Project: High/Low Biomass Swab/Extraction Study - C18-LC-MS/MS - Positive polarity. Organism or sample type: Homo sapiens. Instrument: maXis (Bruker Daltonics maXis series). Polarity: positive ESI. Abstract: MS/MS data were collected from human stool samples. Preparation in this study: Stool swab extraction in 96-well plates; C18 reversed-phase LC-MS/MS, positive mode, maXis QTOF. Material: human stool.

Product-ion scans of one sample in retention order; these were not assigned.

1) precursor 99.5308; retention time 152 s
productMz = [88.027, 97.031, 79.015, 81.918];
i = [100, 67, 56, 45];

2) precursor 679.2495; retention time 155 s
productMz = [365.135, 337.107, 366.140, 338.115, 367.143, 356.142, 105.031, 299.213, 414.160, 594.999, 163.078, 512.013, 249.197, 527.628];
i = [100, 38, 19, 14, 12, 7, 7, 7, 6, 6, 6, 6, 6, 6];

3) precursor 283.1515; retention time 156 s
productMz = [283.153, 265.143, 251.095, 209.124, 223.103, 174.008, 246.115, 260.098, 245.900, 151.077, 223.141, 208.080, 233.098, 216.082];
i = [100, 42, 32, 15, 15, 14, 14, 14, 13, 13, 13, 12, 12, 12];

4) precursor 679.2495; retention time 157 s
productMz = [365.137, 337.104, 366.140, 338.107, 339.113, 339.118, 365.206, 533.771, 323.146, 468.065, 471.206, 355.992, 368.342, 163.080];
i = [100, 36, 24, 15, 6, 5, 5, 5, 5, 5, 5, 5, 5, 5];

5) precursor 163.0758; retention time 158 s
productMz = [163.077, 139.985, 105.033, 131.052, 141.051, 132.059, 144.052, 106.040, 132.027, 128.852, 129.090, 123.971, 145.104, 155.000];
i = [100, 42, 42, 38, 26, 24, 23, 20, 20, 19, 18, 17, 16, 16];

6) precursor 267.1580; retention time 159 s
productMz = [95.087, 238.094, 249.111, 249.142, 174.073, 209.119, 222.085, 160.989, 179.093, 199.071, 251.121, 97.029, 210.040, 254.073];
i = [100, 71, 57, 54, 53, 53, 51, 50, 50, 48, 48, 46, 46, 46];

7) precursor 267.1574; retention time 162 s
productMz = [267.157, 249.112, 231.123, 250.119, 258.091, 249.148, 93.071, 193.079, 164.011, 189.088, 246.171, 123.986, 213.041, 255.050];
i = [100, 31, 23, 19, 17, 16, 16, 16, 14, 14, 14, 13, 13, 13];

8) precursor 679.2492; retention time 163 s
productMz = [365.137, 337.105, 366.138, 338.110, 337.147, 287.080, 444.094, 452.128, 467.162, 367.207, 397.670, 427.016, 428.081, 590.135];
i = [100, 57, 22, 21, 8, 8, 6, 6, 5, 5, 5, 5, 5, 5];

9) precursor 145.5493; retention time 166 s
productMz = [104.008, 91.030, 98.974, 109.098, 130.999, 128.020, 95.086, 112.048, 112.988, 121.967, 97.029, 97.993, 122.017, 105.954];
i = [100, 75, 50, 49, 48, 47, 46, 45, 45, 45, 44, 43, 39, 37];

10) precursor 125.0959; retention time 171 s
productMz = [125.094, 84.960, 104.029, 84.063, 106.003, 84.079];
i = [100, 45, 28, 24, 23, 16];

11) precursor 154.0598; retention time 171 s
productMz = [154.060, 127.036, 141.052, 78.113, 129.045, 132.045, 135.087, 121.043, 93.069, 128.036, 122.079, 99.027, 139.033, 122.050];
i = [100, 37, 32, 8, 8, 8, 7, 7, 7, 6, 6, 6, 6, 5];

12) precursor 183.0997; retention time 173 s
productMz = [159.967, 183.104, 165.090, 162.064, 173.078, 97.970, 147.081, 164.092, 159.046, 164.062, 146.042, 181.056, 105.032, 162.011];
i = [100, 87, 81, 63, 62, 60, 60, 58, 57, 55, 55, 54, 51, 51];

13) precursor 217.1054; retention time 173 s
productMz = [217.108, 105.032, 200.076, 173.078, 188.007, 188.090, 197.017, 153.053, 134.109, 195.052, 160.065, 91.057, 177.029, 200.006];
i = [100, 50, 48, 37, 37, 33, 33, 33, 32, 30, 29, 29, 29, 29];

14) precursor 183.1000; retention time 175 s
productMz = [183.097, 97.971, 99.049, 141.959, 168.065, 172.082, 149.024, 141.057, 142.061, 169.045, 147.062, 101.949, 142.028, 161.040];
i = [100, 82, 61, 61, 61, 59, 58, 55, 55, 55, 54, 53, 53, 52];

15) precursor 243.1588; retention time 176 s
productMz = [99.043, 225.146, 123.080, 225.111, 107.085, 179.101, 143.105, 207.100, 125.098, 177.050, 207.134, 178.930, 227.127, 233.119];
i = [100, 66, 65, 63, 62, 61, 56, 53, 49, 46, 46, 46, 45, 45];

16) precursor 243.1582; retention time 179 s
productMz = [97.101, 189.121, 219.141, 156.046, 234.119, 221.091, 123.049, 164.121, 183.117, 129.093, 158.968, 105.068, 127.006, 156.897];
i = [100, 95, 70, 64, 59, 58, 57, 57, 57, 56, 56, 55, 55, 55];

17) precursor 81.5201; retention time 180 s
productMz = [79.018];
i = [100];

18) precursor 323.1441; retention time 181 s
productMz = [181.048, 323.144, 160.995, 122.074, 301.064, 239.157, 315.119, 167.062, 236.101, 235.036, 107.064, 222.073, 280.997, 277.055];
i = [100, 87, 49, 47, 47, 46, 46, 44, 44, 43, 43, 42, 41, 41];

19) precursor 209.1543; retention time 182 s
productMz = [149.060, 99.080, 209.157, 134.949, 118.044, 179.010, 200.087, 125.988, 133.066, 191.074, 167.065, 140.921, 121.101, 126.027];
i = [100, 66, 64, 63, 48, 47, 47, 45, 44, 43, 42, 40, 40, 40];

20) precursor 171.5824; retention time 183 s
productMz = [151.073, 160.075, 155.104, 150.016, 98.975, 113.100, 161.081, 167.031, 131.004, 105.068, 162.001, 87.042, 93.019, 135.080];
i = [100, 66, 54, 53, 39, 37, 34, 33, 33, 31, 31, 30, 30, 30];

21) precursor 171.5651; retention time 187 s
productMz = [169.063, 160.055, 155.062, 84.012, 118.018, 131.011, 158.065, 133.921, 159.056, 130.998, 119.085, 146.057, 81.073, 155.116];
i = [100, 42, 31, 29, 20, 20, 20, 20, 20, 18, 17, 17, 17, 16];

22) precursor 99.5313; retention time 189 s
productMz = [97.989, 98.017];
i = [100, 79];

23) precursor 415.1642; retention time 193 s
productMz = [415.164, 227.057, 245.068, 263.082, 209.049, 191.037, 165.026, 193.082, 247.076, 331.114, 370.169, 320.157, 303.116, 392.688];
i = [100, 62, 49, 43, 38, 16, 14, 12, 12, 12, 12, 12, 12, 11];

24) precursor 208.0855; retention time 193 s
productMz = [171.100, 125.097, 177.054, 149.057, 123.080, 181.077, 163.041, 191.072, 129.092, 131.050, 97.103, 109.100, 196.084, 191.111];
i = [100, 98, 65, 53, 38, 33, 31, 29, 28, 26, 23, 23, 21, 21];

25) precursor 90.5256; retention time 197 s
productMz = [88.022, 79.018, 80.013];
i = [100, 54, 30];

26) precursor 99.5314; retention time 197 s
productMz = [97.995, 89.120];
i = [100, 56];

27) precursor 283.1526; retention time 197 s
productMz = [283.151, 163.075, 245.102, 125.060, 181.169, 167.109, 233.113, 183.138, 81.071, 251.162, 165.090, 196.091, 229.120, 121.103];
i = [100, 21, 17, 16, 16, 16, 16, 15, 15, 15, 15, 14, 14, 14];

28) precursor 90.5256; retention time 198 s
productMz = [88.023, 87.005, 79.018];
i = [100, 39, 29];

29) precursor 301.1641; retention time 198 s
productMz = [301.162, 283.157, 181.125, 209.120, 267.159, 268.158, 212.085, 246.068, 299.179, 265.040, 119.088, 95.044, 131.087, 267.089];
i = [100, 68, 54, 53, 48, 41, 37, 36, 36, 35, 35, 32, 31, 31];

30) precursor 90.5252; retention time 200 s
productMz = [87.007, 90.528, 79.017, 88.024];
i = [100, 93, 76, 70];

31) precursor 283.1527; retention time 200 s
productMz = [283.151, 105.032, 219.088, 225.025, 260.072, 192.070, 101.059, 197.020, 255.097, 183.090, 275.109, 106.032, 256.076, 99.080];
i = [100, 56, 26, 25, 24, 23, 22, 22, 22, 22, 21, 21, 21, 20];

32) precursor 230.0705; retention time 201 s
productMz = [230.071, 105.033, 160.992, 150.062, 179.002, 149.060, 215.023, 100.991, 207.053, 163.030, 145.017, 197.009, 172.099, 106.036];
i = [100, 38, 19, 19, 16, 10, 8, 6, 6, 6, 5, 5, 5, 4];

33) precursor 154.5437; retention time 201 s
productMz = [105.034, 145.018, 109.101, 143.034, 152.041, 144.042, 106.036, 137.095, 95.088, 86.074, 132.043, 111.044, 144.958, 100.991];
i = [100, 75, 39, 35, 26, 20, 20, 19, 16, 15, 13, 12, 12, 11];

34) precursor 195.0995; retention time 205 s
productMz = [195.102, 177.131, 171.064, 155.054, 173.088, 97.062, 169.050, 93.071, 181.008, 172.075, 149.102, 97.991, 160.982, 178.096];
i = [100, 17, 13, 12, 12, 11, 11, 10, 10, 10, 10, 9, 9, 9];

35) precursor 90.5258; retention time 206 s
productMz = [79.017, 88.022, 85.520, 76.468];
i = [100, 73, 31, 5];

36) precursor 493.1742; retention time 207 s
productMz = [301.098, 151.039, 283.153, 283.079, 493.172, 153.054, 245.073, 388.098, 280.134, 185.083, 427.283, 325.060, 214.039, 209.056];
i = [100, 88, 82, 75, 70, 63, 59, 56, 55, 46, 43, 43, 41, 40];

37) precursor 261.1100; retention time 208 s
productMz = [261.114, 186.114, 243.162, 227.127, 225.149, 169.124, 181.120, 253.120, 174.091, 127.112, 237.084, 204.138, 213.049, 123.083];
i = [100, 33, 33, 24, 20, 19, 18, 15, 13, 13, 12, 11, 11, 11];

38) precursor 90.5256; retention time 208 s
productMz = [88.023, 81.523, 79.015, 88.153];
i = [100, 41, 32, 9];

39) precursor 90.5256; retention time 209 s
productMz = [88.021, 79.018, 80.038, 86.025];
i = [100, 62, 45, 3];

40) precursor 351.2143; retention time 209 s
productMz = [351.213, 349.197, 235.094, 293.142, 259.178, 293.177, 219.100, 293.118, 333.116, 241.184, 333.171, 181.094, 295.040, 267.050];
i = [100, 23, 15, 11, 10, 10, 10, 10, 9, 9, 9, 9, 9, 9];

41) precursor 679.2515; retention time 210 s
productMz = [365.136, 337.107, 366.141, 338.108, 335.177, 365.187, 351.212, 367.210, 367.131, 553.756, 141.025, 173.125, 337.207, 473.189];
i = [100, 71, 40, 20, 14, 13, 12, 10, 9, 9, 8, 8, 8, 8];

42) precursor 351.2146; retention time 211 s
productMz = [351.213, 349.197, 235.094, 251.127, 332.220, 334.200, 193.984, 333.212, 135.050, 179.061, 253.138, 284.273, 349.167, 97.027];
i = [100, 21, 13, 13, 11, 9, 9, 9, 8, 8, 8, 8, 8, 7];

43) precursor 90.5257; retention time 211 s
productMz = [88.024, 79.019, 88.003, 80.038];
i = [100, 63, 63, 61];

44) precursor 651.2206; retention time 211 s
productMz = [337.105, 335.187, 338.108, 351.207, 365.130, 339.179, 388.083, 399.091, 313.132, 218.991, 247.099, 255.110, 311.119, 492.211];
i = [100, 25, 23, 13, 12, 9, 9, 9, 8, 8, 8, 7, 7, 7];

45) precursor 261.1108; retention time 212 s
productMz = [261.113, 169.120, 203.035, 227.127, 114.005, 193.055, 229.088, 163.108, 186.121, 199.116, 241.101, 250.067, 209.087, 151.049];
i = [100, 18, 16, 14, 12, 12, 11, 11, 11, 11, 11, 11, 10, 10];

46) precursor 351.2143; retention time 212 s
productMz = [351.215, 333.219, 314.087, 109.071, 295.053, 154.103, 180.068, 230.100, 99.078, 327.161, 214.143, 274.068, 313.054, 271.084];
i = [100, 21, 18, 17, 16, 15, 15, 15, 14, 14, 14, 14, 14, 14];

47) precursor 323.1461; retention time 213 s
productMz = [323.146, 306.202, 160.990, 321.168, 284.081, 223.136, 305.184, 321.127, 181.046, 200.093, 224.098, 262.869, 95.049, 233.128];
i = [100, 24, 18, 17, 12, 12, 12, 11, 11, 11, 10, 10, 10, 10];

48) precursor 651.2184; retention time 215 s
productMz = [337.106, 338.107, 351.171, 545.255, 149.145, 336.680, 266.008, 259.088, 365.192, 335.187, 569.232, 323.186, 503.206, 357.178];
i = [100, 29, 11, 9, 8, 8, 7, 7, 7, 7, 7, 7, 7, 6];

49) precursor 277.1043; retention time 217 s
productMz = [277.106, 149.026, 105.034, 196.033, 183.063, 270.185, 140.879, 186.060, 221.091, 165.091, 227.082, 192.089, 175.148, 241.150];
i = [100, 29, 23, 19, 19, 19, 18, 18, 17, 16, 16, 16, 16, 16];

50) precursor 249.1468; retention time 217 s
productMz = [125.060, 137.061, 228.095, 216.073, 230.109, 158.029, 215.095, 218.103, 196.078, 224.933, 163.075, 223.052, 229.114, 124.035];
i = [100, 83, 79, 74, 74, 72, 69, 68, 67, 67, 64, 62, 61, 60];

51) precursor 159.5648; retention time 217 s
productMz = [141.089, 95.094, 115.005, 105.035, 131.083, 145.027, 147.072, 113.098, 153.038, 133.061, 126.955, 148.058, 111.896, 107.083];
i = [100, 67, 61, 59, 58, 58, 56, 52, 44, 42, 41, 41, 38, 36];

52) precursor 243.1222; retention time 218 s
productMz = [225.116, 197.114, 133.100, 186.064, 111.038, 142.059, 125.031, 207.102, 134.946, 183.154, 121.100, 133.073, 209.155, 179.102];
i = [100, 95, 76, 66, 64, 61, 59, 58, 57, 54, 52, 51, 51, 50];

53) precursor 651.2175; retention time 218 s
productMz = [337.105, 338.105, 337.165, 335.182, 367.148, 241.072, 150.957, 219.097, 457.215, 337.192, 249.147, 333.105, 410.104, 284.118];
i = [100, 32, 19, 13, 10, 8, 8, 8, 8, 8, 8, 8, 8, 7];

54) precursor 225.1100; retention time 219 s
productMz = [225.110, 214.128, 197.123, 127.073, 151.113, 173.046, 109.067, 139.054, 212.097, 194.092, 142.975, 203.006, 105.031, 157.026];
i = [100, 28, 24, 24, 23, 20, 20, 19, 19, 18, 17, 17, 17, 17];

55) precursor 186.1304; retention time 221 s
productMz = [163.114, 139.115, 186.131, 152.044, 175.091, 118.038, 127.006, 108.089, 127.094, 116.003, 163.050, 121.098, 174.086, 97.993];
i = [100, 47, 36, 36, 36, 34, 29, 27, 27, 26, 26, 25, 25, 25];

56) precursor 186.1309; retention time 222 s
productMz = [163.114, 143.996, 186.131, 121.101, 75.025, 152.051, 144.056, 145.102, 145.051, 127.094, 168.040, 93.067, 163.085, 85.028];
i = [100, 94, 80, 57, 49, 45, 44, 44, 44, 36, 36, 33, 31, 30];

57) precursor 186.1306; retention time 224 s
productMz = [163.115, 127.093, 164.113, 186.127, 99.061, 89.043, 137.066, 126.009, 77.009, 169.123, 181.124, 167.107, 166.054, 121.099];
i = [100, 51, 48, 32, 32, 25, 22, 22, 21, 21, 21, 20, 20, 20];

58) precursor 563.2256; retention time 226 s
productMz = [337.104, 249.114, 338.100, 365.136, 250.111, 352.138, 320.891, 335.170, 251.124, 316.129, 284.100, 391.178, 480.691, 229.078];
i = [100, 36, 23, 18, 16, 16, 16, 15, 15, 14, 13, 13, 13, 12];

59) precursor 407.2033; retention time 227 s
productMz = [407.205, 251.131, 252.126, 249.108, 390.231, 187.036, 405.187, 217.059, 257.105, 307.148, 255.098, 297.198, 151.006, 233.080];
i = [100, 42, 22, 21, 18, 18, 18, 18, 17, 17, 17, 17, 16, 16];

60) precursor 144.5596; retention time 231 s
productMz = [122.020, 97.991, 143.058, 136.078, 131.955, 84.960, 104.007, 125.983, 121.971, 134.059, 83.099, 130.169, 139.000, 132.024];
i = [100, 74, 64, 62, 52, 49, 46, 45, 41, 35, 31, 26, 23, 21];

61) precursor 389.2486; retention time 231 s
productMz = [389.250, 337.105, 387.234, 369.130, 387.141, 370.138, 319.094, 339.120, 187.074, 217.147, 351.116, 201.011, 320.111, 201.053];
i = [100, 38, 36, 33, 32, 29, 26, 23, 20, 20, 19, 18, 18, 18];

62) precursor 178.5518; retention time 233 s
productMz = [167.042, 97.990, 176.051, 155.039, 158.033, 161.066, 95.082, 135.094, 125.093, 84.092, 153.031, 155.969, 176.030, 143.046];
i = [100, 45, 44, 41, 38, 36, 35, 35, 33, 32, 30, 29, 29, 28];

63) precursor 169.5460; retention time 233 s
productMz = [158.037, 167.042, 102.022, 109.101, 91.054, 149.028, 144.028, 125.090, 99.045, 153.092, 128.988, 158.112, 128.025, 140.031];
i = [100, 84, 38, 34, 32, 30, 28, 24, 24, 23, 22, 22, 21, 21];

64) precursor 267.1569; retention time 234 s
productMz = [267.158, 245.043, 249.146, 214.061, 158.074, 207.163, 91.058, 237.064, 238.025, 233.104, 248.084, 108.046, 172.095, 105.035];
i = [100, 34, 30, 28, 28, 27, 27, 26, 25, 24, 24, 22, 22, 22];

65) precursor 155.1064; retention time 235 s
productMz = [105.039, 125.104, 143.058, 101.059, 109.103, 137.097, 155.109, 145.070, 113.965, 150.018, 95.045, 97.991, 113.056, 114.077];
i = [100, 99, 99, 92, 90, 86, 77, 76, 75, 73, 72, 72, 69, 69];

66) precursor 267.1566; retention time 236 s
productMz = [267.156, 149.096, 132.104, 153.957, 249.152, 121.103, 130.085, 141.091, 133.103, 231.141, 245.108, 247.089, 193.102, 243.061];
i = [100, 23, 21, 21, 21, 20, 20, 20, 20, 19, 19, 19, 19, 19];

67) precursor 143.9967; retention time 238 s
productMz = [125.983, 143.997, 97.992, 97.105, 101.029, 127.094, 142.042, 85.065, 105.068, 84.960, 104.005, 83.016, 100.025, 103.958];
i = [100, 90, 83, 53, 51, 49, 48, 45, 45, 44, 44, 40, 37, 35];

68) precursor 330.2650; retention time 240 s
productMz = [149.060, 295.193, 330.268, 149.096, 133.103, 148.996, 170.062, 299.104, 132.088, 158.152, 177.129, 141.101, 177.052, 244.104];
i = [100, 59, 56, 55, 27, 25, 24, 24, 24, 24, 23, 23, 23, 23];

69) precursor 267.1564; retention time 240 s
productMz = [267.155, 149.094, 105.071, 123.095, 97.097, 217.153, 190.009, 241.072, 251.166, 109.075, 136.085, 210.100, 151.118, 207.120];
i = [100, 39, 37, 33, 32, 31, 31, 29, 29, 28, 28, 28, 28, 28];

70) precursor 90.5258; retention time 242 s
productMz = [88.024, 79.019, 79.521, 90.524, 85.519, 87.802, 88.104];
i = [100, 68, 32, 27, 24, 12, 2];

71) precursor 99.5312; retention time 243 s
productMz = [97.028, 88.023, 87.003, 97.993, 87.974, 90.948, 80.974];
i = [100, 71, 55, 43, 42, 36, 15];

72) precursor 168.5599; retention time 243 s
productMz = [105.033, 167.041, 115.005, 157.050, 149.055, 156.044, 91.013, 133.016, 140.054, 125.983, 140.085, 164.042, 153.021, 112.992];
i = [100, 62, 46, 45, 36, 33, 31, 28, 27, 26, 26, 25, 22, 22];

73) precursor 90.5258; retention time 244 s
productMz = [88.022, 79.017, 86.021, 88.057];
i = [100, 28, 7, 2];

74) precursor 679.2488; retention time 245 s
productMz = [365.135, 337.106, 366.142, 335.180, 367.176, 338.103, 677.217, 405.090, 349.202, 363.227, 378.193, 524.659, 391.190, 302.067];
i = [100, 90, 35, 15, 14, 11, 11, 10, 10, 10, 9, 9, 8, 8];

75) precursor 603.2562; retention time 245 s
productMz = [365.134, 261.109, 366.139, 367.188, 212.068, 291.159, 181.062, 319.134, 534.266, 540.164, 410.130, 148.120, 310.155, 465.221];
i = [100, 27, 25, 11, 9, 9, 8, 8, 8, 8, 8, 8, 7, 7];

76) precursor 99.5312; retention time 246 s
productMz = [96.010, 82.012, 90.946, 88.018];
i = [100, 71, 68, 63];

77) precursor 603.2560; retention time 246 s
productMz = [365.136, 366.139, 261.110, 367.133, 601.271, 365.189, 367.180, 365.238, 385.179, 365.179, 262.109, 365.044, 484.167, 262.025];
i = [100, 31, 27, 8, 7, 7, 7, 6, 6, 5, 5, 4, 4, 4];

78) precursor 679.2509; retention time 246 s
productMz = [365.139, 337.107, 366.135, 335.178, 365.200, 412.087, 335.202, 553.611, 316.048, 509.209, 239.030, 311.308, 361.197, 444.106];
i = [100, 80, 38, 33, 28, 26, 26, 26, 25, 25, 25, 24, 24, 23];

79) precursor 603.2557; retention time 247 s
productMz = [365.137, 261.112, 366.139, 367.178, 262.114, 366.192, 367.146, 363.199, 209.116, 196.097, 347.194, 349.158, 365.220, 261.141];
i = [100, 45, 26, 9, 7, 6, 6, 5, 5, 4, 4, 4, 4, 4];

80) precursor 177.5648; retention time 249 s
productMz = [105.033, 167.068, 161.993, 175.074, 91.051, 160.986, 163.035, 109.096, 163.080, 153.976, 123.038, 112.957, 122.021, 117.999];
i = [100, 33, 33, 28, 27, 26, 26, 25, 23, 22, 21, 19, 18, 17];

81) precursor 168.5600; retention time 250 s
productMz = [157.050, 105.035, 166.057, 115.005, 158.090, 125.065, 156.089, 151.036, 157.081, 156.974, 158.047, 160.992, 96.999, 133.017];
i = [100, 97, 44, 23, 20, 19, 16, 15, 15, 14, 14, 13, 12, 12];

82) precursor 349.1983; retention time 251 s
productMz = [349.198, 163.076, 131.090, 105.032, 175.208, 228.072, 238.094, 319.065, 229.093, 233.126, 284.062, 233.089, 146.083, 232.195];
i = [100, 31, 29, 28, 27, 27, 24, 24, 23, 23, 22, 22, 21, 21];

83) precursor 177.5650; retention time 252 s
productMz = [105.034, 159.035, 166.063, 157.054, 165.057, 155.040, 161.141, 126.049, 141.014, 91.057, 133.105, 156.029, 160.073, 141.092];
i = [100, 79, 70, 68, 68, 65, 62, 57, 56, 51, 50, 50, 43, 42];

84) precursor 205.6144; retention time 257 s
productMz = [185.102, 194.107, 203.110, 176.098, 193.063, 171.102, 199.065, 195.108, 163.101, 193.998, 170.102, 109.052, 115.041, 179.069];
i = [100, 90, 57, 32, 22, 20, 19, 17, 16, 16, 15, 14, 14, 13];

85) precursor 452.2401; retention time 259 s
productMz = [261.109, 262.113, 337.098, 309.176, 387.203, 261.179, 397.250, 95.088, 319.102, 266.099, 313.205, 227.121, 233.082, 113.096];
i = [100, 28, 9, 6, 5, 5, 5, 5, 5, 5, 5, 4, 4, 4];

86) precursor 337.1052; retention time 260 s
productMz = [337.105, 257.112, 105.031, 177.169, 335.180, 147.125, 222.889, 319.159, 172.135, 297.126, 311.052, 165.088, 213.021, 195.110];
i = [100, 8, 7, 7, 7, 6, 6, 5, 5, 5, 5, 5, 5, 5];

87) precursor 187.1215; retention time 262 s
productMz = [187.122, 127.116, 167.078, 164.062, 163.068, 157.076, 130.985, 106.036, 163.115, 164.108, 181.150, 135.948, 146.102, 146.973];
i = [100, 13, 13, 12, 12, 11, 11, 11, 11, 10, 10, 10, 10, 10];

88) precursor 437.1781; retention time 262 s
productMz = [437.178, 235.133, 377.156, 175.110, 435.271, 317.130, 236.139, 293.135, 271.110, 361.078, 378.157, 373.119, 105.035, 167.106];
i = [100, 20, 16, 15, 15, 12, 9, 7, 7, 6, 6, 6, 6, 6];

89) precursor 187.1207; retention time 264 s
productMz = [163.116, 148.977, 175.079, 164.113, 145.104, 176.038, 163.940, 163.004, 185.067, 144.977, 151.111, 172.091, 181.922, 123.047];
i = [100, 61, 61, 61, 60, 59, 55, 50, 49, 47, 46, 41, 40, 38];

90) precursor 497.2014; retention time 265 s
productMz = [497.200, 261.111, 437.174, 495.186, 175.113, 259.094, 443.291, 235.141, 233.123, 317.136, 262.109, 383.202, 193.123, 275.152];
i = [100, 73, 25, 23, 22, 21, 19, 17, 16, 16, 15, 15, 14, 14];

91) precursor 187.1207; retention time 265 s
productMz = [187.119, 163.116, 165.047, 127.096, 184.130, 102.023, 128.111, 146.030, 145.128, 182.136, 112.073, 177.068, 98.105, 101.044];
i = [100, 52, 44, 39, 38, 38, 36, 36, 34, 34, 33, 31, 30, 30];
